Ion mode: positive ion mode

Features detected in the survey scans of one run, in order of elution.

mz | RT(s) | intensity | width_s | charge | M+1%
510.253 | 126 | 5.4e3 | 3 | 2 | 62
437.228 | 126 | 4.8e3 | 2 | - | -
403.714 | 126 | 4.6e3 | 2 | - | -
300.690 | 126 | 4.1e3 | 2 | - | -
442.303 | 126 | 4.0e3 | 3 | - | -
221.656 | 127 | 1.2e4 | 3 | - | -
279.168 | 127 | 1.9e4 | 2 | 2 | 35
220.117 | 127 | 1.9e4 | 2 | - | -
242.097 | 127 | 7.9e3 | 2 | - | -
439.185 | 127 | 3.6e3 | 3 | - | -
479.792 | 127 | 5.1e3 | 2 | 2 | 51
291.507 | 127 | 4.4e3 | 2 | 3 | 54
165.046 | 127 | 4.1e3 | 30 | - | -
489.932 | 127 | 5.6e3 | 3 | 3 | 86
366.698 | 127 | 5.5e3 | 2 | 2 | 64
343.199 | 127 | 4.9e3 | 2 | - | -
449.207 | 127 | 4.0e3 | 2 | - | -
367.703 | 128 | 9.1e3 | 2 | - | -
281.147 | 128 | 7.9e3 | 4 | 1 | 23
70.013 | 128 | 5.3e3 | 84 | - | -
659.330 | 128 | 4.5e3 | 2 | - | -
544.765 | 128 | 3.9e3 | 3 | - | -
377.690 | 128 | 8.4e3 | 2 | 2 | 36
281.151 | 128 | 7.8e3 | 3 | - | -
489.937 | 128 | 6.7e3 | 2 | 3 | 72
367.955 | 128 | 6.5e3 | 2 | - | -
334.111 | 128 | 3.9e3 | 2 | - | -
368.210 | 128 | 3.6e3 | 3 | - | -
252.071 | 128 | 8.1e3 | 2 | - | -
327.159 | 128 | 6.9e3 | 2 | 2 | 37
301.696 | 128 | 6.3e3 | 2 | - | -
310.177 | 128 | 5.0e3 | 6 | 1 | 31
430.720 | 128 | 4.5e3 | 2 | - | -
315.718 | 128 | 3.9e3 | 2 | - | -
300.689 | 129 | 6.5e3 | 2 | 2 | 39
442.227 | 129 | 5.2e3 | 2 | - | -
578.304 | 129 | 5.0e3 | 2 | - | -
653.327 | 129 | 4.4e3 | 3 | - | -
803.413 | 129 | 4.3e3 | 1 | 1 | 43
461.251 | 129 | 1.6e4 | 2 | 1 | 19
